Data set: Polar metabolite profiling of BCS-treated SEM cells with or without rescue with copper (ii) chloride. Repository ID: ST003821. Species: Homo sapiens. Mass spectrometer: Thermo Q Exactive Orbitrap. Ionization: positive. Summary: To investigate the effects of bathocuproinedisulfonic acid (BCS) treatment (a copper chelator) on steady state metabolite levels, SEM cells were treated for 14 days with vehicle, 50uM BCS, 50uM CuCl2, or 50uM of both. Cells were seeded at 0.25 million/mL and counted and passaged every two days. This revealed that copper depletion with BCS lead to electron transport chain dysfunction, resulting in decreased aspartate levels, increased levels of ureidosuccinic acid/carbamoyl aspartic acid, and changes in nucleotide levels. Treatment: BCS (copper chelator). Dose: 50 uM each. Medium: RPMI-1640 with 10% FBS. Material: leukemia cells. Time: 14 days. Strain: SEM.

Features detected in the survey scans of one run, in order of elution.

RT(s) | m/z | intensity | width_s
1102 | 186.944 | 1.5e5 | 66
1102 | 141.091 | 1.5e5 | 127
1104 | 128.946 | 7.1e5 | 7
1105 | 167.107 | 1.5e5 | 218
1106 | 180.964 | 6.9e5 | 41
1106 | 166.975 | 2.8e5 | 28
1106 | 378.878 | 2.2e5 | 29
1106 | 268.893 | 2.2e5 | 10
1106 | 84.963 | 2.1e5 | 13
1106 | 352.898 | 1.8e5 | 32
1106 | 250.177 | 1.4e5 | 10
1106 | 143.107 | 1.2e5 | 243
1106 | 125.096 | 1.2e5 | 105
1108 | 157.083 | 5.7e5 | 23
1108 | 286.928 | 3.4e5 | 35
1108 | 297.920 | 3.2e5 | 23
1108 | 531.832 | 2.7e5 | 18
1108 | 848.711 | 2.5e5 | 26
1108 | 302.904 | 2.2e5 | 19
1108 | 205.086 | 2.1e5 | 594
1108 | 731.759 | 2.0e5 | 19
1108 | 876.771 | 2.0e5 | 7
1108 | 107.070 | 1.9e5 | 16
1108 | 298.921 | 1.9e5 | 25
1108 | 688.297 | 1.6e5 | 15
1108 | 72.757 | 1.5e5 | 15
1108 | 77.642 | 9.9e4 | 7
1109 | 729.789 | 6.6e5 | 19
1109 | 128.964 | 5.8e5 | 15
1109 | 959.750 | 5.7e5 | 16
1109 | 655.829 | 4.9e5 | 18
1109 | 954.677 | 4.9e5 | 22
1109 | 855.757 | 4.6e5 | 18
1109 | 571.847 | 4.4e5 | 22
1109 | 637.792 | 4.0e5 | 19
1109 | 709.778 | 3.7e5 | 23
1109 | 554.811 | 3.5e5 | 23
1109 | 666.319 | 3.2e5 | 15
1109 | 168.938 | 3.1e5 | 20
1109 | 862.804 | 2.6e5 | 18
1109 | 700.790 | 2.2e5 | 20
1109 | 705.833 | 2.1e5 | 22
1109 | 941.711 | 1.9e5 | 22
1109 | 422.883 | 1.8e5 | 19
1109 | 677.305 | 1.7e5 | 20
1109 | 75.200 | 1.7e5 | 18
1109 | 73.196 | 1.5e5 | 7
1109 | 678.762 | 1.4e5 | 34
1109 | 70.315 | 1.2e5 | 6
1111 | 948.758 | 7.8e5 | 16
1111 | 559.853 | 6.9e5 | 16
1111 | 778.822 | 6.3e5 | 19
1111 | 274.926 | 5.7e5 | 13
1111 | 979.760 | 4.9e5 | 13
1111 | 866.750 | 4.4e5 | 23
1111 | 170.950 | 4.2e5 | 16
1111 | 129.666 | 3.6e5 | 13
1111 | 624.326 | 3.5e5 | 9
1111 | 82.026 | 3.5e5 | 25
1111 | 770.305 | 3.4e5 | 20
1111 | 812.298 | 3.3e5 | 16
1111 | 602.347 | 3.3e5 | 15
1111 | 793.758 | 3.1e5 | 18
1111 | 823.290 | 3.1e5 | 19
1111 | 104.008 | 2.5e5 | 25
1111 | 888.733 | 2.5e5 | 20
1111 | 186.956 | 2.5e5 | 22
1111 | 215.125 | 2.3e5 | 20
1111 | 209.972 | 2.3e5 | 16
1111 | 722.774 | 1.3e5 | 12
1111 | 301.140 | 1.2e5 | 12
1112 | 937.773 | 7.9e5 | 15
1112 | 886.759 | 6.9e5 | 16
1112 | 656.799 | 6.8e5 | 18
1112 | 950.731 | 6.8e5 | 19
1112 | 802.779 | 6.3e5 | 19
1112 | 813.770 | 6.1e5 | 13
1112 | 625.798 | 5.6e5 | 15
1112 | 926.781 | 4.5e5 | 13
1112 | 697.315 | 4.4e5 | 12
1112 | 711.750 | 4.1e5 | 15
1112 | 740.779 | 3.8e5 | 15
1112 | 970.740 | 3.5e5 | 13
1112 | 854.286 | 2.7e5 | 16
1112 | 792.288 | 2.7e5 | 16
1112 | 213.146 | 2.6e5 | 18
1112 | 644.336 | 2.5e5 | 15
1112 | 919.733 | 2.5e5 | 19
1112 | 106.971 | 2.4e5 | 18
1112 | 946.785 | 2.3e5 | 25
1112 | 169.980 | 2.3e5 | 23
1112 | 532.833 | 2.2e5 | 16
1112 | 266.944 | 2.2e5 | 13
1112 | 372.906 | 2.2e5 | 15
1112 | 759.313 | 2.1e5 | 25
1112 | 171.099 | 2.1e5 | 23
1112 | 356.912 | 2.1e5 | 20
1112 | 517.864 | 1.9e5 | 18
1112 | 972.714 | 1.9e5 | 22
1112 | 467.342 | 1.9e5 | 16
1112 | 75.200 | 1.9e5 | 13
1112 | 795.732 | 1.8e5 | 7
1112 | 70.754 | 1.8e5 | 15
1112 | 657.300 | 1.7e5 | 13
1112 | 273.167 | 1.6e5 | 26
1112 | 504.849 | 1.6e5 | 18
1112 | 82.089 | 1.6e5 | 10
1112 | 940.248 | 1.4e5 | 12
1112 | 416.896 | 1.4e5 | 12
1112 | 292.908 | 1.3e5 | 32
1112 | 91.420 | 9.6e4 | 13
1114 | 645.807 | 7.8e5 | 10
1114 | 605.790 | 7.7e5 | 19
1114 | 833.780 | 7.3e5 | 20
1114 | 466.855 | 6.6e5 | 18
1114 | 917.762 | 6.0e5 | 19
1114 | 590.854 | 5.8e5 | 18
1114 | 477.845 | 5.8e5 | 18
1114 | 594.801 | 5.3e5 | 19
1114 | 932.699 | 4.8e5 | 20
1114 | 771.777 | 4.7e5 | 15
1114 | 655.328 | 4.7e5 | 7
1114 | 939.745 | 4.4e5 | 15
1114 | 635.317 | 3.9e5 | 10
1114 | 686.324 | 3.7e5 | 23
1114 | 675.332 | 3.7e5 | 13
1114 | 316.919 | 3.5e5 | 15
1114 | 447.346 | 3.4e5 | 22
1114 | 128.246 | 3.4e5 | 15
1114 | 572.818 | 3.3e5 | 16
1114 | 918.264 | 3.1e5 | 16
1114 | 173.078 | 3.1e5 | 23
1114 | 540.349 | 3.1e5 | 16
1114 | 866.718 | 3.1e5 | 16
1114 | 762.757 | 3.0e5 | 19
1114 | 907.271 | 2.8e5 | 15
1114 | 781.296 | 2.7e5 | 18
1114 | 843.296 | 2.7e5 | 15
1114 | 708.307 | 2.7e5 | 15
1114 | 896.281 | 2.6e5 | 15
1114 | 815.743 | 2.6e5 | 20
1114 | 102.974 | 2.5e5 | 22
1114 | 700.761 | 2.4e5 | 15
1114 | 663.844 | 2.4e5 | 20
1114 | 865.277 | 2.3e5 | 20
1114 | 981.733 | 2.3e5 | 20
1114 | 876.269 | 1.8e5 | 23
1114 | 633.344 | 1.8e5 | 10
1114 | 519.820 | 1.6e5 | 19
1114 | 79.646 | 1.5e5 | 15
1114 | 142.967 | 1.3e5 | 23
1114 | 98.309 | 1.1e5 | 10
1115 | 583.809 | 5.7e5 | 18
1115 | 572.802 | 4.1e5 | 12
1115 | 824.760 | 3.9e5 | 9
1115 | 730.290 | 3.8e5 | 7
1115 | 667.790 | 3.7e5 | 13
1115 | 625.783 | 3.7e5 | 26
1115 | 835.752 | 3.5e5 | 16
1115 | 678.777 | 3.3e5 | 15
1115 | 908.742 | 3.2e5 | 20
1115 | 949.260 | 3.1e5 | 19
1115 | 593.329 | 3.0e5 | 16
1115 | 442.899 | 2.9e5 | 22
1115 | 938.275 | 2.9e5 | 20
1115 | 438.878 | 2.4e5 | 18
1115 | 602.847 | 2.4e5 | 13
1115 | 803.279 | 2.4e5 | 16
1115 | 846.738 | 2.4e5 | 10
1115 | 870.694 | 2.3e5 | 23
1115 | 582.337 | 2.3e5 | 23
1115 | 484.842 | 2.1e5 | 25
1115 | 250.949 | 2.1e5 | 19
1115 | 571.346 | 1.8e5 | 12
1115 | 425.286 | 1.8e5 | 16
1115 | 248.931 | 1.6e5 | 15
1115 | 822.735 | 1.6e5 | 18
1115 | 877.740 | 1.4e5 | 31
1115 | 553.312 | 1.3e5 | 18
1117 | 842.794 | 8.0e5 | 13
1117 | 169.949 | 5.2e5 | 23
1117 | 413.264 | 4.0e5 | 32
1117 | 823.792 | 4.0e5 | 13
1117 | 292.920 | 3.5e5 | 18
1117 | 717.326 | 3.4e5 | 12
1117 | 751.766 | 3.0e5 | 25
1117 | 728.317 | 2.8e5 | 22
1117 | 217.104 | 2.8e5 | 28
1117 | 332.915 | 2.6e5 | 23
1117 | 761.786 | 2.4e5 | 19
1117 | 213.160 | 2.4e5 | 138
1117 | 441.296 | 2.3e5 | 20
1117 | 718.828 | 2.1e5 | 19
1117 | 317.915 | 2.0e5 | 12
1117 | 638.793 | 1.9e5 | 23
1117 | 488.868 | 1.8e5 | 25
1117 | 750.295 | 1.7e5 | 25
1117 | 444.849 | 1.7e5 | 26
1117 | 428.020 | 1.4e5 | 31
1117 | 452.320 | 1.4e5 | 31
